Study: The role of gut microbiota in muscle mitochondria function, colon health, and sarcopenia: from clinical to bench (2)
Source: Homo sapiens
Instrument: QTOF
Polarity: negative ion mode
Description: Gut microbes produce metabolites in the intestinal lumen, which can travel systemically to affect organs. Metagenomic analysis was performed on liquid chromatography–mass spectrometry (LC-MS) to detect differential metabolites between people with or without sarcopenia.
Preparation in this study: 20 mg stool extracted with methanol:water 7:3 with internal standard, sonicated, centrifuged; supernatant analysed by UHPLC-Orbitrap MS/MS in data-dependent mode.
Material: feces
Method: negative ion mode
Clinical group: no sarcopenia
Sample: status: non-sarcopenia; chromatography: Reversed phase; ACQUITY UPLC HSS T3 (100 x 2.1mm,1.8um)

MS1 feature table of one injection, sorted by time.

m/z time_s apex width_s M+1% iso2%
512.142 429 8.2e2 3 - -
625.321 429 4.4e2 3 - -
224.826 430 4.4e2 3 - -
356.170 430 5.8e2 4 - -
193.815 430 3.9e2 8 - -
236.104 430 3.3e2 2 - -
487.339 431 8.7e2 3 - -
221.154 431 3.5e2 3 - -
768.861 431 3.1e2 6 - -
329.151 431 3.0e2 2 - -
223.134 432 1.0e3 3 - -
416.097 433 5.5e2 4 - -
425.245 433 1.1e3 3 - -
485.256 433 7.3e2 3 - -
474.246 433 5.8e2 3 - -
471.271 434 8.2e2 4 - -
550.109 434 7.9e2 3 - -
263.164 434 6.4e2 2 - -
552.107 434 5.5e2 3 - -
571.178 434 3.8e2 3 - -
270.974 434 3.4e2 9 - -
364.938 434 3.0e2 8 - -
495.332 434 2.8e2 2 - -
351.087 434 5.9e2 18 - -
424.097 434 4.1e2 2 - -
529.866 434 3.1e2 5 - -
422.099 435 9.6e2 3 - -
240.924 436 2.5e2 4 - -
143.991 437 3.3e2 24 - -
222.830 437 3.1e2 6 - -
223.840 438 4.0e2 11 - -
359.189 438 1.2e3 5 - -
189.861 438 3.8e2 14 - -
311.222 438 3.4e2 5 - -
768.863 439 2.7e2 5 - -
473.325 439 9.7e2 6 - -
339.123 439 4.4e2 2 - -
269.248 440 7.4e2 42 - -
556.330 440 5.5e2 4 - -
134.868 440 2.8e2 5 - -
473.216 441 4.0e2 2 - -
200.904 441 2.8e2 4 - -
650.864 441 2.5e2 3 - -
424.246 442 4.8e2 2 - -
203.832 442 3.6e2 6 - -
499.916 442 2.9e2 7 - -
191.858 442 2.8e2 11 - -
206.975 442 2.7e2 4 - -
198.907 442 7.3e2 20 - -
182.930 442 4.6e2 9 - -
116.972 443 3.3e2 6 - -
634.888 443 3.0e2 7 - -
197.963 443 2.8e2 5 - -
269.082 444 6.4e2 3 - -
315.253 444 5.6e2 3 - -
199.902 444 5.1e2 12 - -
170.887 445 7.0e2 60 - -
465.319 445 5.2e2 4 - -
265.181 445 4.2e2 2 - -
247.893 445 3.2e2 8 - -
307.191 447 3.8e2 2 - -
449.242 447 9.5e2 4 - -
473.286 447 9.1e2 4 - -
370.186 447 5.6e2 3 - -
511.233 447 4.3e2 3 - -
451.240 447 4.2e2 2 - -
555.220 447 3.2e2 2 - -
476.261 448 1.1e3 4 34 -
554.122 448 8.2e2 3 - -
487.271 448 5.6e2 3 - -
573.194 448 3.7e2 2 - -
539.244 448 3.3e2 2 - -
552.248 448 2.7e2 2 - -
193.816 449 3.5e2 10 - -
176.837 449 3.4e2 6 - -
451.304 450 4.4e2 3 - -
493.352 450 3.5e2 2 - -
449.289 450 9.0e2 3 - -
211.946 450 8.9e2 4 - -
270.973 450 3.0e2 8 - -
337.108 451 5.8e2 2 - -
489.358 451 4.9e2 2 - -
474.290 452 3.7e2 2 - -
539.243 452 3.3e2 2 - -
554.122 453 9.5e2 3 - -
573.195 453 4.6e2 2 - -
516.148 453 3.4e2 2 - -
552.248 453 3.2e2 3 - -
476.262 453 1.1e3 3 - -
552.125 453 1.0e3 3 - -
511.232 453 3.4e2 2 - -
185.155 454 3.5e2 7 - -
766.535 454 5.5e2 2 - -
436.335 455 1.2e3 4 - -
270.974 455 2.7e2 5 - -
194.955 455 2.5e2 3 - -
395.279 456 6.2e2 3 - -
195.139 456 5.3e2 3 - -
145.865 456 4.5e2 59 - -
634.888 457 3.0e2 9 - -
169.159 457 6.3e2 45 - -
390.046 457 3.7e2 2 - -
529.866 457 2.9e2 14 - -
328.175 458 1.2e3 3 - -
303.154 458 7.1e2 3 - -
379.173 458 6.5e2 2 - -
428.018 458 5.2e2 3 - -
263.165 458 4.8e2 5 - -
426.021 458 6.7e2 3 - -
655.455 458 5.2e2 2 - -
524.170 458 4.0e2 2 - -
178.834 458 3.9e2 9 - -
485.256 459 1.2e3 4 - -
509.220 459 1.1e3 4 - -
227.201 459 7.4e2 4 - -
550.108 459 6.9e2 4 - -
468.272 459 6.5e2 3 - -
137.892 459 3.6e2 5 - -
983.990 459 3.5e2 18 - -
277.770 459 3.1e2 4 - -
222.829 459 2.9e2 6 - -
801.526 459 1.2e3 3 48 -
117.020 459 4.4e2 71 - -
489.193 459 3.8e2 2 - -
553.206 459 3.7e2 3 - -
529.186 459 3.6e2 2 - -
880.487 459 3.3e2 2 - -
495.330 459 3.2e2 3 - -
279.766 459 2.7e2 3 - -
241.793 460 7.4e2 32 - -
552.106 460 6.3e2 4 - -
571.179 460 5.5e2 4 - -
243.790 460 5.4e2 30 - -
132.900 460 4.8e2 3 - -
471.271 460 1.1e3 5 29 -
110.984 460 4.9e2 38 - -
877.616 460 4.1e2 2 - -
197.963 460 3.2e2 22 - -
369.134 461 9.0e2 3 - -
176.837 461 4.1e2 7 - -
523.316 462 7.0e2 4 - -
101.002 462 3.6e2 8 - -
770.862 462 2.4e2 5 - -
97.932 462 3.5e2 7 - -
189.860 463 3.4e2 8 - -
59.015 464 1.1e3 8 - -
451.170 464 5.4e2 2 - -
436.245 465 4.7e2 3 - -
499.916 465 3.0e2 6 - -
349.214 465 2.9e2 2 - -
143.991 465 2.8e2 5 - -
437.341 465 1.1e3 4 - -
499.329 465 6.9e2 4 - -
299.141 465 4.9e2 3 - -
472.312 465 4.2e2 2 - -
263.165 466 1.2e3 3 - -
500.336 466 4.6e2 2 - -
178.834 467 3.8e2 10 - -
548.092 467 4.5e2 2 - -
160.935 467 3.1e2 6 - -
775.513 468 6.9e2 2 - -
447.310 468 6.4e2 5 - -
472.230 468 5.0e2 3 - -
483.240 468 4.9e2 2 - -
445.211 468 4.1e2 2 - -
550.091 468 3.6e2 2 - -
469.256 468 6.5e2 3 - -
241.216 469 3.9e2 3 - -
172.884 469 6.0e2 69 - -
132.900 470 3.0e2 7 - -
209.901 470 4.2e2 4 - -
349.214 470 3.9e2 2 - -
201.834 470 3.7e2 9 - -
218.005 470 2.9e2 3 - -
176.837 470 2.9e2 7 - -
634.888 471 3.6e2 14 - -
480.276 472 5.7e2 4 - -
499.916 472 3.1e2 3 - -
211.946 472 1.2e3 11 - -
425.245 472 9.2e2 3 - -
277.770 472 3.1e2 18 - -
452.264 473 5.1e2 2 - -
417.263 473 4.5e2 2 - -
351.087 473 3.3e2 2 - -
143.991 473 3.3e2 10 - -
216.880 474 1.2e3 34 - -
367.118 474 5.9e2 3 - -
119.947 474 4.5e2 48 - -
270.974 474 3.4e2 35 - -
199.902 475 7.0e2 21 - -
260.946 475 3.4e2 6 - -
160.935 475 4.8e2 8 - -
191.858 475 3.7e2 9 - -
240.924 475 3.2e2 5 - -
194.955 475 3.1e2 9 - -
201.904 475 3.1e2 3 - -
315.252 476 3.9e2 2 - -
194.928 476 3.8e2 15 - -
770.859 476 3.0e2 4 - -
173.013 476 3.4e2 18 - -
